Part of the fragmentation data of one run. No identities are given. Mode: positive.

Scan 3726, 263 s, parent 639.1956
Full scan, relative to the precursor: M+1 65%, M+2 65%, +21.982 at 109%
- [78.9166,25%]
- [99.8735,25%]
- [136.0773,25%]
- [251.3065,25%]
- [355.7471,25%]
- [398.1285,25%]
- [418.7038,21%]
- [462.6630,21%]
- [472.7320,25%]
- [477.3450,25%]
- [485.2161,21%]
- [487.3576,21%]
- [488.7081,21%]
- [489.1432,21%]
- [489.6592,21%]
- [490.1507,75%]
- [491.1313,21%]
- [492.2594,21%]
- [495.8486,21%]
- [496.9570,21%]
- [506.1283,25%]
- [506.6153,50%]
- [507.1817,50%]
- [508.1126,100%]
- [526.1043,25%]
- [528.6378,25%]
- [545.8856,25%]
- [557.1266,50%]
- [564.6186,25%]
- [573.6777,25%]
- [579.1335,50%]
- [586.3256,25%]
- [597.1489,25%]
- [609.1287,25%]
- [609.6179,25%]
- [621.1188,25%]

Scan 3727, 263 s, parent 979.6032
- [44.9953,5%]
- [180.0142,5%]
- [194.0204,5%]
- [490.1383,5%]
- [508.0872,16%]
- [557.1100,5%]
- [579.0354,5%]
- [580.2230,5%]
- [639.1277,5%]
- [713.3052,5%]
- [713.5643,5%]
- [717.2932,5%]
- [718.3135,5%]
- [719.3950,5%]
- [725.6128,5%]
- [727.4538,5%]
- [728.6407,5%]
- [729.9463,5%]
- [737.0638,5%]
- [737.5408,5%]
- [741.5806,5%]
- [746.8291,5%]
- [752.5202,5%]
- [755.8934,5%]
- [756.2489,5%]
- [760.4364,5%]
- [806.7383,5%]
- [808.0162,5%]
- [812.6168,5%]
- [848.5280,5%]
- [897.6104,5%]
- [919.1484,5%]
- [948.1592,5%]
- [949.6917,11%]
- [976.5400,5%]
- [979.6035,100%]

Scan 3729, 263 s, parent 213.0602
- [42.0156,12%]
- [56.0551,12%]
- [61.0172,12%]
- [67.9843,12%]
- [82.9880,12%]
- [98.9824,24%]
- [99.9748,12%]
- [104.0555,100%]
- [110.0781,24%]
- [112.0970,12%]
- [127.0485,36%]
- [138.9516,10%]
- [140.9049,10%]
- [142.8349,10%]
- [144.0401,10%]
- [147.9917,10%]
- [148.9387,10%]
- [150.0211,10%]
- [153.1860,10%]
- [154.0813,10%]
- [154.9356,10%]
- [157.0489,10%]
- [159.0081,10%]
- [167.0810,12%]
- [168.0852,36%]
- [168.9646,10%]
- [170.0331,12%]
- [171.0388,24%]
- [172.0438,10%]
- [172.2079,10%]
- [177.0849,10%]
- [177.8507,10%]
- [179.1914,10%]
- [181.0246,10%]
- [183.8301,10%]
- [198.0703,12%]

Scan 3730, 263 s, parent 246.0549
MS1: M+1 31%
- [56.9647,80%]
- [67.0421,20%]
- [67.9820,60%]
- [69.0721,20%]
- [70.0238,20%]
- [71.9514,40%]
- [78.9417,20%]
- [81.9975,60%]
- [85.0309,40%]
- [86.0982,40%]
- [87.0593,20%]
- [93.9951,40%]
- [98.0241,40%]
- [98.9754,100%]
- [100.9467,20%]
- [103.0074,40%]
- [104.0541,20%]
- [110.0236,40%]
- [113.0095,20%]
- [118.9464,20%]
- [130.8948,20%]
- [136.0480,20%]
- [139.9872,20%]
- [141.1119,40%]
- [142.0031,40%]
- [144.9354,20%]
- [147.0171,20%]
- [157.8777,20%]
- [158.9727,20%]
- [166.0888,40%]
- [168.0670,20%]
- [177.0475,20%]
- [188.0152,20%]
- [190.0730,20%]
- [198.9812,60%]
- [206.0184,20%]

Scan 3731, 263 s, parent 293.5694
- [40.9916,33%]
- [49.0487,29%]
- [50.0160,29%]
- [51.9729,29%]
- [57.9158,29%]
- [67.9751,33%]
- [81.9936,33%]
- [82.9982,33%]
- [86.0956,67%]
- [93.0072,33%]
- [93.9992,33%]
- [98.9628,33%]
- [102.9745,33%]
- [122.0347,33%]
- [124.0488,67%]
- [140.0388,67%]
- [170.0606,100%]
- [171.0554,33%]
- [173.1701,33%]
- [176.0168,33%]
- [178.0381,33%]
- [188.0248,33%]
- [191.0314,33%]
- [198.9930,33%]
- [204.0484,33%]
- [211.7727,29%]
- [212.0202,29%]
- [212.1205,29%]
- [214.9628,33%]
- [216.0149,29%]
- [217.0365,29%]
- [226.8067,33%]
- [227.0692,33%]
- [237.0277,33%]
- [256.9795,67%]
- [286.2115,33%]

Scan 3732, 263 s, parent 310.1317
- [56.9658,30%]
- [67.9832,15%]
- [72.9634,15%]
- [86.0995,30%]
- [97.0664,15%]
- [98.9782,30%]
- [101.0639,30%]
- [102.0241,15%]
- [102.9731,15%]
- [122.0829,15%]
- [132.1148,15%]
- [133.0323,15%]
- [136.0725,15%]
- [140.0405,30%]
- [141.9997,15%]
- [142.9946,15%]
- [143.9979,15%]
- [149.1016,30%]
- [157.0066,15%]
- [164.1025,15%]
- [170.0533,100%]
- [179.0371,60%]
- [180.0691,30%]
- [182.0490,15%]
- [183.0041,15%]
- [184.0016,30%]
- [188.0152,15%]
- [189.0070,15%]
- [190.0014,45%]
- [192.1109,15%]
- [193.9933,15%]
- [228.0210,30%]
- [236.1479,30%]
- [250.0941,30%]
- [256.0274,30%]
- [274.0119,30%]

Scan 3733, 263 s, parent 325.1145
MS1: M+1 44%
- [98.9796,33%]
- [125.0102,7%]
- [169.1619,7%]
- [170.0588,7%]
- [177.0139,7%]
- [180.9679,20%]
- [188.0113,7%]
- [198.9792,100%]
- [205.0513,7%]
- [205.9942,7%]
- [208.9923,7%]
- [211.9118,13%]
- [212.0182,7%]
- [214.9587,7%]
- [217.0013,7%]
- [220.8670,6%]
- [221.1219,6%]
- [221.8036,6%]
- [221.9272,6%]
- [223.0549,7%]
- [223.2838,6%]
- [224.0257,6%]
- [224.8595,6%]
- [225.0471,13%]
- [228.0062,7%]
- [236.1371,13%]
- [236.9909,7%]
- [240.9906,7%]
- [241.9953,13%]
- [242.9976,61%]
- [260.0843,7%]
- [261.0030,13%]
- [281.3135,7%]
- [282.7083,7%]
- [286.0333,7%]
- [312.0704,7%]

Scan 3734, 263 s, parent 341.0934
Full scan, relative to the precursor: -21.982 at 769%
- [73.0379,5%]
- [86.0982,5%]
- [98.9768,14%]
- [100.9750,5%]
- [141.9361,5%]
- [154.9356,9%]
- [156.9362,5%]
- [161.0526,5%]
- [172.9538,5%]
- [181.0227,5%]
- [190.0091,9%]
- [192.0019,14%]
- [194.0109,5%]
- [196.9504,19%]
- [198.9831,9%]
- [210.0847,9%]
- [214.9607,100%]
- [217.8178,5%]
- [227.0353,5%]
- [232.9646,14%]
- [234.0362,5%]
- [235.0348,4%]
- [235.8370,4%]
- [238.0349,5%]
- [240.0404,5%]
- [240.9994,9%]
- [241.9931,14%]
- [242.2161,5%]
- [255.0860,5%]
- [257.9762,5%]
- [258.9749,24%]
- [261.9120,5%]
- [280.9812,5%]
- [281.9715,5%]
- [286.8872,5%]
- [321.1248,5%]

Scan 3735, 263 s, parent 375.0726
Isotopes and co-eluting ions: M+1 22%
- [86.0995,9%]
- [98.9810,19%]
- [113.0483,9%]
- [154.9286,9%]
- [174.8869,9%]
- [185.9570,9%]
- [186.9318,9%]
- [195.0302,9%]
- [196.9544,19%]
- [200.9745,9%]
- [203.9440,9%]
- [209.9972,9%]
- [214.9731,19%]
- [220.0344,9%]
- [221.1637,9%]
- [228.0020,19%]
- [232.9753,9%]
- [238.0327,9%]
- [241.9909,9%]
- [244.9491,9%]
- [245.9883,9%]
- [255.9779,9%]
- [256.9705,100%]
- [257.0786,19%]
- [268.2845,9%]
- [270.7531,9%]
- [272.0219,19%]
- [274.0166,19%]
- [283.0392,9%]
- [283.1480,9%]
- [284.0165,9%]
- [287.9999,9%]
- [291.0464,9%]
- [296.9573,9%]
- [313.1239,9%]
- [314.0099,9%]

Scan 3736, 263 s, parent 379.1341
- [56.9636,4%]
- [79.9626,4%]
- [81.9936,4%]
- [102.9546,12%]
- [129.8470,4%]
- [139.9673,4%]
- [142.0047,8%]
- [170.0331,4%]
- [172.0567,4%]
- [188.0113,100%]
- [190.0033,4%]
- [196.0934,4%]
- [199.0030,4%]
- [202.0778,4%]
- [202.9878,4%]
- [204.0403,8%]
- [206.0265,8%]
- [214.1024,8%]
- [214.9607,12%]
- [215.9550,4%]
- [226.0792,4%]
- [230.0757,8%]
- [237.0818,4%]
- [240.0926,4%]
- [244.0547,4%]
- [248.0358,12%]
- [255.1466,4%]
- [256.9817,8%]
- [258.9884,4%]
- [260.9666,4%]
- [273.1519,4%]
- [275.0598,4%]
- [277.0749,4%]
- [286.0428,4%]
- [319.1082,99%]
- [338.0803,8%]

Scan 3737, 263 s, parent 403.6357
- [86.1008,67%]
- [87.0291,33%]
- [119.1549,33%]
- [129.0667,33%]
- [133.0339,67%]
- [141.9980,33%]
- [150.0625,67%]
- [176.9578,33%]
- [188.0152,100%]
- [195.1381,33%]
- [200.1485,33%]
- [214.0921,33%]
- [214.9628,67%]
- [265.0074,29%]
- [265.1584,29%]
- [266.2603,29%]
- [268.2177,29%]
- [272.9637,33%]
- [288.9833,33%]
- [302.9228,33%]
- [304.9122,33%]
- [315.9753,33%]
- [319.1133,100%]
- [320.0001,33%]
- [321.1223,33%]
- [325.9530,33%]
- [329.1094,67%]
- [330.9246,33%]
- [338.1010,67%]
- [341.0377,33%]
- [342.0792,33%]
- [344.0262,33%]
- [346.0128,100%]
- [362.0280,33%]
- [363.0449,100%]
- [377.0154,33%]

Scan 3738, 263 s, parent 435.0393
- [98.9824,7%]
- [168.8313,7%]
- [184.0512,7%]
- [211.9302,7%]
- [218.1477,7%]
- [232.9689,7%]
- [243.0567,15%]
- [246.0104,7%]
- [248.0137,7%]
- [254.3010,7%]
- [258.9048,7%]
- [269.9929,7%]
- [271.9940,7%]
- [283.9881,7%]
- [285.9810,22%]
- [288.0261,15%]
- [290.0235,15%]
- [303.1283,7%]
- [303.9902,30%]
- [304.1348,30%]
- [312.9747,7%]
- [314.9020,7%]
- [315.0667,7%]
- [317.0529,7%]
- [318.7719,7%]
- [320.0202,7%]
- [322.0043,7%]
- [332.0735,7%]
- [333.0909,7%]
- [333.9893,7%]
- [336.9288,7%]
- [338.1061,15%]
- [339.0811,7%]
- [375.0967,15%]
- [417.0783,15%]
- [435.0364,100%]

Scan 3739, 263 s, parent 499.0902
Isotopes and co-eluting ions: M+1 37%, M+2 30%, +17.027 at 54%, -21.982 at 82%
- [75.9195,21%]
- [79.0266,21%]
- [81.0825,21%]
- [83.0072,25%]
- [104.0541,25%]
- [132.1003,25%]
- [158.0402,25%]
- [250.1608,25%]
- [252.0626,50%]
- [270.0137,25%]
- [288.0476,25%]
- [312.9349,50%]
- [328.0369,25%]
- [330.9553,25%]
- [341.1649,25%]
- [346.0285,25%]
- [352.1808,25%]
- [359.0394,25%]
- [367.9995,25%]
- [372.9577,25%]
- [384.2372,25%]
- [390.3606,25%]
- [395.0142,25%]
- [396.9578,25%]
- [400.1028,25%]
- [407.0452,25%]
- [417.0869,100%]
- [421.0485,25%]
- [435.1068,25%]
- [439.0320,50%]
- [439.1322,25%]
- [453.0978,25%]
- [454.9634,25%]
- [458.0562,25%]
- [464.4065,25%]
- [494.2889,25%]

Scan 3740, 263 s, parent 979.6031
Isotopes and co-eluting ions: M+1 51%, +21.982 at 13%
- [159.0631,9%]
- [211.0943,9%]
- [230.2867,9%]
- [272.7595,9%]
- [291.1902,9%]
- [401.2168,9%]
- [406.0761,9%]
- [427.3236,9%]
- [484.0009,9%]
- [495.3893,9%]
- [496.9796,9%]
- [499.0966,9%]
- [546.8029,9%]
- [575.2986,9%]
- [619.3661,9%]
- [686.9721,7%]
- [688.1403,7%]
- [688.9368,7%]
- [691.7098,7%]
- [693.1928,7%]
- [693.5480,7%]
- [698.2192,7%]
- [764.3566,9%]
- [844.2361,17%]
- [845.2900,9%]
- [857.9215,17%]
- [861.7499,17%]
- [869.1960,9%]
- [916.9184,9%]
- [919.1284,9%]
- [920.1171,9%]
- [926.7537,9%]
- [949.6887,9%]
- [961.9412,9%]
- [976.5414,9%]
- [979.6092,100%]

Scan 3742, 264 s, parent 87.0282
- [40.0016,17%]
- [41.0394,20%]
- [42.0338,40%]
- [43.0181,20%]
- [44.0520,40%]
- [44.9793,40%]
- [45.9182,17%]
- [46.9949,17%]
- [48.8982,17%]
- [53.9292,17%]
- [57.0496,40%]
- [58.0646,60%]
- [58.9989,17%]
- [61.0260,17%]
- [61.8931,17%]
- [62.8877,17%]
- [67.0202,17%]
- [70.0367,17%]
- [70.9973,100%]
- [72.9923,17%]
- [85.0205,17%]

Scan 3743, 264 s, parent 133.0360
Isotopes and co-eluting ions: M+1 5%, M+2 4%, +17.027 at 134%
- [40.0265,10%]
- [41.0394,56%]
- [42.0439,68%]
- [43.0550,20%]
- [43.9290,2%]
- [44.0511,100%]
- [44.9812,58%]
- [45.9887,8%]
- [46.9958,10%]
- [49.0113,6%]
- [53.0411,10%]
- [55.0579,2%]
- [56.0509,8%]
- [57.0560,11%]
- [58.0625,8%]
- [58.9968,30%]
- [59.9668,2%]
- [61.0107,72%]
- [67.0582,2%]
- [68.0620,2%]
- [69.0721,18%]
- [70.0743,65%]
- [70.9961,10%]
- [72.0062,36%]
- [73.0127,4%]
- [74.0720,4%]
- [74.9953,4%]
- [77.0046,2%]
- [85.0114,4%]
- [86.0956,16%]
- [87.1012,76%]
- [88.0891,2%]
- [91.0202,2%]
- [93.1170,2%]
- [95.0979,2%]
- [118.0682,2%]

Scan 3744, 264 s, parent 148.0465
- [44.0473,2%]
- [45.0359,7%]
- [45.9792,2%]
- [46.9958,22%]
- [48.0772,2%]
- [50.0637,2%]
- [56.0551,2%]
- [58.0614,2%]
- [59.0529,2%]
- [59.9690,2%]
- [60.0833,7%]
- [61.0140,5%]
- [62.9814,2%]
- [68.9028,2%]
- [70.0732,5%]
- [70.9961,2%]
- [72.0039,5%]
- [74.0079,100%]
- [75.9183,2%]
- [77.0058,2%]
- [79.0341,2%]
- [84.0475,2%]
- [84.9259,2%]
- [85.0322,2%]
- [86.0969,5%]
- [87.1012,7%]
- [88.0218,17%]
- [89.0453,5%]
- [98.8566,2%]
- [102.0028,12%]
- [103.9351,2%]
- [104.1157,2%]
- [104.9405,2%]
- [106.9744,5%]
- [120.0140,5%]
- [128.1359,2%]

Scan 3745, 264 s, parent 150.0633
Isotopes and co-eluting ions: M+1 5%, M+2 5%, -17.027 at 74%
- [44.9812,2%]
- [45.9878,1%]
- [56.0509,69%]
- [58.9957,1%]
- [61.0129,100%]
- [74.0261,7%]
- [84.0463,2%]
- [87.0291,5%]
- [102.0582,2%]
- [104.0555,2%]
- [133.0339,1%]

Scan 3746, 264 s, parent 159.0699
- [41.0375,1%]
- [44.9803,2%]
- [45.9878,2%]
- [47.0064,1%]
- [53.0391,3%]
- [54.0231,1%]
- [54.9870,51%]
- [56.0498,54%]
- [56.9689,3%]
- [58.9957,2%]
- [61.0118,100%]
- [71.9550,10%]
- [74.0237,9%]
- [75.9378,2%]
- [76.9331,2%]
- [84.0463,5%]
- [85.0166,2%]
- [87.0265,7%]
- [98.9768,86%]
- [99.9846,1%]
- [102.0596,3%]
- [103.0544,2%]
- [104.0598,3%]
- [115.0580,7%]
- [116.0505,2%]
- [117.0625,9%]
- [118.0759,1%]
- [119.0154,1%]
- [123.8360,1%]
- [125.0337,1%]
- [127.9769,1%]
- [130.0697,5%]
- [132.0825,9%]
- [133.0339,3%]
- [142.0734,3%]
- [143.0719,2%]

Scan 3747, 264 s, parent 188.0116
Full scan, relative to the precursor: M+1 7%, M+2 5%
- [54.9891,6%]
- [56.9668,70%]
- [58.0646,6%]
- [61.0107,6%]
- [71.9538,11%]
- [72.0814,39%]
- [79.9827,17%]
- [81.9962,47%]
- [84.0810,6%]
- [84.9389,6%]
- [86.9688,6%]
- [91.0564,23%]
- [93.9979,11%]
- [97.9977,6%]
- [98.9614,17%]
- [100.0816,6%]
- [100.9326,6%]
- [102.9289,6%]
- [103.9308,23%]
- [114.0937,17%]
- [115.0610,17%]
- [116.0354,6%]
- [117.0641,11%]
- [118.0652,100%]
- [127.0517,6%]
- [132.0874,6%]
- [133.0615,5%]
- [140.0521,6%]
- [142.0684,17%]
- [143.0820,23%]
- [144.0856,11%]
- [146.0627,47%]
- [146.9302,6%]
- [155.0563,6%]
- [170.0679,11%]
- [171.0793,6%]

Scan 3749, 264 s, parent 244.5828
- [54.9870,2%]
- [55.9815,2%]
- [56.9689,6%]
- [58.9806,2%]
- [65.9693,2%]
- [67.9832,8%]
- [71.9538,4%]
- [80.0557,2%]
- [81.9987,4%]
- [83.0008,4%]
- [83.9780,2%]
- [84.9583,2%]
- [86.1021,4%]
- [93.9965,2%]
- [97.0277,2%]
- [98.9768,100%]
- [101.0117,4%]
- [101.9375,2%]
- [102.9703,13%]
- [103.9280,2%]
- [104.1100,2%]
- [112.0092,2%]
- [112.9258,2%]
- [113.0468,2%]
- [116.9926,4%]
- [119.9248,4%]
- [121.9959,2%]
- [124.0081,2%]
- [125.0274,2%]
- [131.9775,2%]
- [142.0399,4%]
- [152.0419,4%]
- [153.0295,4%]
- [170.0478,4%]
- [176.0411,4%]
- [204.0423,4%]

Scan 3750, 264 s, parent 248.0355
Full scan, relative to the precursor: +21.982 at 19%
- [54.9870,5%]
- [56.9647,41%]
- [61.0140,5%]
- [67.9843,5%]
- [71.9538,5%]
- [79.9853,5%]
- [81.9987,100%]
- [83.0008,5%]
- [85.9913,5%]
- [86.9649,5%]
- [93.9992,15%]
- [98.9782,30%]
- [100.0113,5%]
- [100.9425,5%]
- [102.9574,34%]
- [103.9237,22%]
- [109.9911,11%]
- [111.0031,7%]
- [112.0107,9%]
- [114.0262,5%]
- [115.9870,11%]
- [118.9479,25%]
- [119.9617,5%]
- [120.0833,11%]
- [120.9288,2%]
- [124.0081,2%]
- [125.9658,2%]
- [126.9915,5%]
- [127.1452,2%]
- [142.0047,38%]
- [144.0181,7%]
- [144.9625,5%]
- [146.9268,7%]
- [188.0094,38%]
- [202.0797,7%]
- [203.0599,5%]

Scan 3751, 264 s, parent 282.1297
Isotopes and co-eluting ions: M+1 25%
- [56.9668,3%]
- [59.0497,5%]
- [71.9514,3%]
- [81.9962,3%]
- [85.0244,1%]
- [98.0687,1%]
- [98.9782,98%]
- [103.9265,3%]
- [109.9941,1%]
- [112.0078,3%]
- [115.0414,3%]
- [116.0702,1%]
- [116.9941,1%]
- [120.0849,1%]
- [132.1067,1%]
- [136.0676,1%]
- [140.1003,1%]
- [142.0031,5%]
- [145.0403,1%]
- [150.0848,100%]
- [150.9469,1%]
- [152.0315,1%]
- [154.0220,1%]
- [162.9505,1%]
- [167.8430,1%]
- [170.0496,1%]
- [176.0000,3%]
- [177.0438,1%]
- [179.0089,1%]
- [185.0707,1%]
- [187.0471,1%]
- [188.0171,1%]
- [196.0226,3%]
- [204.0383,3%]
- [240.9994,12%]
- [270.0598,3%]

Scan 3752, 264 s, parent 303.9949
- [56.9636,20%]
- [58.0143,40%]
- [69.0709,40%]
- [98.9782,100%]
- [104.9938,20%]
- [112.9154,20%]
- [113.0603,20%]
- [116.9835,20%]
- [136.1660,20%]
- [138.9648,20%]
- [140.9233,20%]
- [143.0248,20%]
- [150.0848,60%]
- [154.9356,60%]
- [156.9697,20%]
- [159.0134,20%]
- [166.0163,20%]
- [170.0569,20%]
- [170.9047,20%]
- [172.9501,40%]
- [173.0814,20%]
- [176.0019,20%]
- [178.0156,40%]
- [179.0277,20%]
- [182.9717,40%]
- [185.0918,20%]
- [187.9901,20%]
- [190.9032,20%]
- [200.9406,20%]
- [202.9437,60%]
- [204.0383,40%]
- [211.0391,20%]
- [211.9568,40%]
- [214.9381,20%]
- [227.0014,40%]
- [286.0689,60%]

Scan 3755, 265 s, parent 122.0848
- [41.0403,40%]
- [42.0348,17%]
- [43.0080,17%]
- [45.0680,17%]
- [51.9243,17%]
- [53.9333,17%]
- [54.0365,17%]
- [56.0498,80%]
- [57.0368,100%]
- [64.9607,17%]
- [65.0831,17%]
- [74.0648,60%]
- [77.0404,17%]
- [81.0331,17%]
- [82.0535,17%]
- [83.8892,17%]
- [86.0343,17%]
- [93.9093,17%]
- [94.0142,17%]
- [100.9340,17%]
- [104.0713,17%]
- [105.0687,17%]
- [106.9134,17%]
- [107.0762,17%]
- [113.9467,17%]
- [118.8346,17%]

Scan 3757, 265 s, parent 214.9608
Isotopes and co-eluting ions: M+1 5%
- [54.9839,10%]
- [56.9647,10%]
- [69.0709,5%]
- [70.0685,5%]
- [72.0874,10%]
- [82.8894,5%]
- [82.9982,5%]
- [84.0050,5%]
- [86.0982,20%]
- [87.1039,5%]
- [87.9915,5%]
- [93.0574,5%]
- [98.9754,100%]
- [100.0240,5%]
- [102.9902,5%]
- [104.0512,5%]
- [106.0491,5%]
- [112.9244,32%]
- [116.0596,5%]
- [130.9382,10%]
- [142.9559,15%]
- [144.1194,4%]
- [149.9557,4%]
- [151.1162,4%]
- [153.0260,4%]
- [154.9373,63%]
- [157.0982,4%]
- [161.8223,4%]
- [162.0476,4%]
- [167.0737,4%]
- [168.1727,4%]
- [169.0962,5%]
- [172.9501,5%]
- [173.9403,5%]
- [185.0516,5%]
- [196.9504,5%]

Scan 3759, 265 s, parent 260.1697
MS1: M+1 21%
- [54.9870,2%]
- [71.9514,1%]
- [84.0488,2%]
- [86.0969,14%]
- [98.9768,100%]
- [116.9881,1%]
- [130.0585,2%]
- [147.0836,2%]
- [159.0028,4%]

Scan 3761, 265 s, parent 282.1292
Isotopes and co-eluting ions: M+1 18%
- [54.9870,3%]
- [56.9626,1%]
- [61.0118,3%]
- [67.0478,1%]
- [71.9478,1%]
- [74.0914,1%]
- [76.9294,1%]
- [82.0433,1%]
- [86.9492,1%]
- [98.9768,69%]
- [109.0499,3%]
- [112.0792,1%]
- [115.0414,1%]
- [116.0763,3%]
- [124.0535,4%]
- [132.0987,1%]
- [133.0307,1%]
- [134.0002,1%]
- [136.0726,1%]
- [142.0684,1%]
- [147.0018,1%]
- [150.0797,100%]
- [152.0332,1%]
- [158.0827,1%]
- [159.0117,3%]
- [160.0430,1%]
- [168.0907,1%]
- [170.0734,1%]
- [176.0038,1%]
- [178.9977,1%]
- [182.0813,1%]
- [188.0171,3%]
- [198.9812,3%]
- [240.9972,16%]
- [246.0920,3%]
- [270.0645,3%]

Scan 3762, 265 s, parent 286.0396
- [56.9647,33%]
- [67.9832,44%]
- [70.0685,22%]
- [83.9780,11%]
- [85.0659,11%]
- [86.0982,22%]
- [98.9754,55%]
- [112.9169,11%]
- [119.0767,33%]
- [132.9983,11%]
- [140.9216,33%]
- [141.9914,11%]
- [147.0154,33%]
- [149.1308,11%]
- [150.0814,44%]
- [152.0384,11%]
- [154.0831,11%]
- [154.9373,100%]
- [156.9644,22%]
- [158.0403,11%]
- [160.0501,22%]
- [161.0063,11%]
- [170.0533,22%]
- [172.9501,33%]
- [176.0448,33%]
- [184.9522,44%]
- [186.0202,22%]
- [200.9765,22%]
- [204.0383,63%]
- [222.0507,22%]
- [223.0760,33%]
- [227.0777,22%]
- [240.9994,33%]
- [242.9428,22%]
- [282.2312,22%]
- [286.0380,22%]

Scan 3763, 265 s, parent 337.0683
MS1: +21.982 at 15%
- [47.9642,6%]
- [56.9658,18%]
- [59.0810,6%]
- [78.9829,6%]
- [81.9962,24%]
- [86.0969,12%]
- [94.0006,6%]
- [102.9546,42%]
- [103.9294,12%]
- [114.0232,6%]
- [115.9764,6%]
- [118.9495,6%]
- [120.9288,6%]
- [137.0678,6%]
- [142.0048,12%]
- [142.9576,6%]
- [144.0148,6%]
- [154.0901,12%]
- [155.9852,6%]
- [158.9833,6%]
- [160.0128,6%]
- [167.0138,6%]
- [172.0273,6%]
- [176.0280,6%]
- [179.0296,6%]
- [182.0851,24%]
- [183.0060,12%]
- [188.0133,100%]
- [192.9866,6%]
- [198.0129,6%]
- [204.0464,6%]
- [205.0393,6%]
- [205.9761,6%]
- [220.0303,6%]
- [226.0010,6%]
- [233.0590,6%]

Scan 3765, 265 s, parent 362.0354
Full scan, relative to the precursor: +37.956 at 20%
- [98.9852,24%]
- [154.9373,12%]
- [169.0943,24%]
- [170.0625,12%]
- [171.0627,12%]
- [172.9501,49%]
- [188.0113,24%]
- [189.0669,12%]
- [190.0091,37%]
- [191.0839,12%]
- [196.9465,12%]
- [199.9855,24%]
- [200.9845,12%]
- [204.0343,12%]
- [206.7998,12%]
- [212.9073,12%]
- [213.0878,12%]
- [213.9832,24%]
- [214.9525,97%]
- [226.9782,12%]
- [228.9558,12%]
- [229.8988,12%]
- [230.0778,12%]
- [231.0787,24%]
- [232.9432,12%]
- [240.2386,12%]
- [241.9909,37%]
- [242.9385,12%]
- [253.9964,12%]
- [256.1016,24%]
- [260.9644,100%]
- [269.9744,24%]
- [270.9868,49%]
- [287.1539,24%]
- [302.1504,37%]
- [303.1504,24%]

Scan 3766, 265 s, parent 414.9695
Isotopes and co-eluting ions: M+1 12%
- [190.0072,2%]
- [198.9832,2%]
- [212.9298,5%]
- [214.9649,7%]
- [215.9571,2%]
- [222.9458,2%]
- [228.0465,2%]
- [238.9638,2%]
- [243.0414,5%]
- [244.0218,2%]
- [245.0327,2%]
- [246.7317,2%]
- [254.0524,2%]
- [254.9940,2%]
- [256.9750,100%]
- [260.9758,2%]
- [265.9967,2%]
- [270.0553,7%]
- [274.2353,2%]
- [274.9829,7%]
- [278.9848,5%]
- [284.0426,2%]
- [286.0262,2%]
- [289.0526,7%]
- [295.9701,2%]
- [301.1180,2%]
- [311.0410,7%]
- [312.0704,10%]
- [312.9399,2%]
- [313.0618,2%]
- [313.9327,2%]
- [314.0746,10%]
- [329.1068,5%]
- [333.0500,5%]
- [355.1514,5%]
- [357.1193,7%]

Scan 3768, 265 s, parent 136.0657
- [42.0357,8%]
- [43.0393,8%]
- [43.9308,8%]
- [44.0511,9%]
- [45.0520,8%]
- [46.9862,9%]
- [50.8965,8%]
- [51.0339,8%]
- [51.9111,8%]
- [53.0411,9%]
- [55.0287,8%]
- [56.0488,8%]
- [59.9266,8%]
- [62.0557,8%]
- [65.0389,9%]
- [67.0306,9%]
- [68.9308,8%]
- [69.8792,8%]
- [70.9346,8%]
- [73.0944,8%]
- [73.9838,8%]
- [74.9588,8%]
- [76.0015,8%]
- [82.0357,9%]
- [90.1054,9%]
- [91.0604,9%]
- [92.0272,27%]
- [92.9002,8%]
- [93.9107,8%]
- [94.0428,27%]
- [97.0540,8%]
- [100.0957,9%]
- [108.0367,9%]
- [109.0132,27%]
- [119.0384,100%]
- [136.0660,70%]

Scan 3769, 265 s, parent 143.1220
- [41.0042,33%]
- [43.0200,29%]
- [46.0679,29%]
- [48.9936,29%]
- [53.9003,29%]
- [57.0453,29%]
- [57.8987,29%]
- [59.9331,29%]
- [60.9591,33%]
- [66.9696,29%]
- [67.9809,29%]
- [70.9606,29%]
- [72.9418,29%]
- [76.0114,29%]
- [77.0145,29%]
- [79.9551,29%]
- [80.9257,29%]
- [82.0484,33%]
- [83.0021,100%]
- [84.9959,67%]
- [88.9949,29%]
- [89.1156,29%]
- [91.0550,29%]
- [91.9045,29%]
- [95.0458,29%]
- [96.0418,29%]
- [98.9810,29%]
- [99.0915,29%]
- [100.9764,33%]
- [101.9517,67%]
- [103.0045,29%]
- [104.9103,29%]
- [106.9788,29%]
- [107.0878,29%]
- [111.0061,100%]
- [113.0110,33%]

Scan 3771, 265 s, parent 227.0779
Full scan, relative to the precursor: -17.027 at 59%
- [47.9409,20%]
- [56.9647,40%]
- [72.0826,20%]
- [80.0620,20%]
- [83.9999,20%]
- [84.9998,80%]
- [86.0995,60%]
- [95.9743,20%]
- [96.9986,40%]
- [97.9935,20%]
- [98.9796,40%]
- [100.0310,20%]
- [100.9171,20%]
- [103.0088,100%]
- [106.9715,20%]
- [112.0063,20%]
- [113.0065,60%]
- [119.0721,20%]
- [122.9961,20%]
- [124.0097,20%]
- [126.0241,60%]
- [153.0278,20%]
- [155.0073,17%]
- [156.1309,17%]
- [158.1092,17%]
- [158.9319,17%]
- [160.1212,17%]
- [160.8333,17%]
- [162.0762,17%]
- [164.1133,17%]
- [166.1323,17%]
- [180.0220,20%]
- [181.0965,20%]
- [182.1685,20%]
- [184.0741,20%]
- [194.0442,20%]

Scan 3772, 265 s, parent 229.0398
- [41.0385,5%]
- [54.9880,5%]
- [56.9668,100%]
- [69.0721,5%]
- [70.0673,19%]
- [71.9562,5%]
- [72.9334,5%]
- [79.9840,9%]
- [81.9987,55%]
- [83.9767,5%]
- [85.9795,5%]
- [86.0995,14%]
- [86.9570,14%]
- [94.0033,9%]
- [96.9958,5%]
- [97.9935,5%]
- [98.9572,14%]
- [100.9411,9%]
- [102.9546,9%]
- [103.9265,40%]
- [109.9956,5%]
- [112.0093,9%]
- [116.0793,9%]
- [118.9602,14%]
- [119.8955,9%]
- [120.0926,5%]
- [124.0441,9%]
- [135.9185,9%]
- [136.9658,5%]
- [138.9599,5%]
- [139.9889,5%]
- [142.0064,19%]
- [142.9778,5%]
- [144.0249,5%]
- [146.9251,19%]
- [153.0225,5%]

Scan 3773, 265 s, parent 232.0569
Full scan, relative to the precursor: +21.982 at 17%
- [43.0559,3%]
- [54.9859,5%]
- [56.9732,3%]
- [58.0635,3%]
- [59.0594,3%]
- [60.0823,5%]
- [61.0118,8%]
- [68.0353,3%]
- [70.0755,3%]
- [71.0495,3%]
- [81.9987,5%]
- [82.9969,10%]
- [85.0296,100%]
- [87.0344,3%]
- [98.9810,3%]
- [100.9792,5%]
- [104.0656,3%]
- [111.0046,13%]
- [112.0286,5%]
- [113.0095,10%]
- [114.0007,3%]
- [116.0581,3%]
- [119.0629,3%]
- [120.0880,3%]
- [126.0494,8%]
- [127.0232,5%]
- [138.0353,3%]
- [139.0295,5%]
- [142.0014,3%]
- [154.0412,8%]
- [156.0168,8%]
- [166.0399,5%]
- [173.0962,5%]
- [186.0490,10%]
- [186.1775,8%]
- [187.0356,5%]

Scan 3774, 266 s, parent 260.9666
- [54.9859,6%]
- [71.0672,3%]
- [85.0322,6%]
- [86.0995,3%]
- [98.9782,100%]
- [99.9804,12%]
- [101.0117,6%]
- [102.9689,12%]
- [112.0093,6%]
- [113.0095,3%]
- [115.1319,3%]
- [139.0295,3%]
- [141.0401,3%]
- [144.1160,3%]
- [146.0322,3%]
- [158.9337,3%]
- [160.0341,3%]
- [170.0295,3%]
- [172.0420,3%]
- [174.1146,3%]
- [175.2104,3%]
- [175.8118,3%]
- [176.1175,3%]
- [178.9356,3%]
- [181.0341,3%]
- [185.1931,3%]
- [187.0049,3%]
- [188.0576,3%]
- [192.9788,3%]
- [195.1382,3%]
- [196.0127,3%]
- [198.1079,3%]
- [212.2168,3%]
- [240.9754,3%]
- [244.0723,3%]
- [254.1128,3%]

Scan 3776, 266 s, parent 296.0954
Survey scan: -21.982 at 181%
- [50.0548,25%]
- [59.0508,25%]
- [87.0449,25%]
- [98.9824,25%]
- [106.0563,25%]
- [123.0444,25%]
- [124.0566,100%]
- [126.0825,25%]
- [142.0617,50%]
- [146.0287,25%]
- [149.0279,100%]
- [154.0761,50%]
- [161.0455,25%]
- [164.0503,100%]
- [166.9974,25%]
- [170.0240,25%]
- [172.0807,25%]
- [173.0703,25%]
- [183.0003,50%]
- [189.0437,25%]
- [191.0567,25%]
- [193.1350,25%]
- [195.1048,25%]
- [196.9189,25%]
- [197.8449,21%]
- [199.9677,25%]
- [200.8311,21%]
- [205.9842,25%]
- [209.0797,50%]
- [212.1144,25%]
- [214.0983,50%]
- [225.0871,50%]
- [240.9994,25%]
- [254.9424,25%]
- [277.7421,25%]
- [296.0910,50%]

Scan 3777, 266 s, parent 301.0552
- [56.9668,12%]
- [67.9727,4%]
- [72.9622,8%]
- [82.9816,12%]
- [83.9754,4%]
- [84.9622,8%]
- [86.0995,12%]
- [93.9938,4%]
- [97.0014,4%]
- [98.9782,37%]
- [108.0148,8%]
- [111.0209,8%]
- [124.0457,8%]
- [140.0455,12%]
- [142.0584,4%]
- [152.0367,8%]
- [153.0225,19%]
- [154.9408,4%]
- [156.9256,4%]
- [158.0244,4%]
- [168.0324,4%]
- [170.0551,100%]
- [171.0370,12%]
- [174.9557,4%]
- [181.1230,4%]
- [188.0595,8%]
- [193.0217,4%]
- [196.7631,4%]
- [198.9871,8%]
- [214.9587,8%]
- [215.9509,8%]
- [218.9559,8%]
- [240.9994,12%]
- [255.1354,8%]
- [259.0066,8%]
- [259.9800,8%]

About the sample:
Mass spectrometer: ABI Sciex 6600 TripleTOF
Preparation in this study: Cells extracted with acetonitrile:methanol:water 2:2:1 with labeled internal standards, homogenized, sonicated, dried, reconstituted in 50% acetonitrile; HILIC (BEH Amide) UPLC with TripleTOF 6600 IDA, positive mode.
Run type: pooled QC
Sample: treatment: quality control; sample source: MCF-7 cell; material: Breast cancer cells; chromatography: Reversed phase; ACQUITY UPLC BEH Amide (100 x 2.1mm,1.7um)
Dataset: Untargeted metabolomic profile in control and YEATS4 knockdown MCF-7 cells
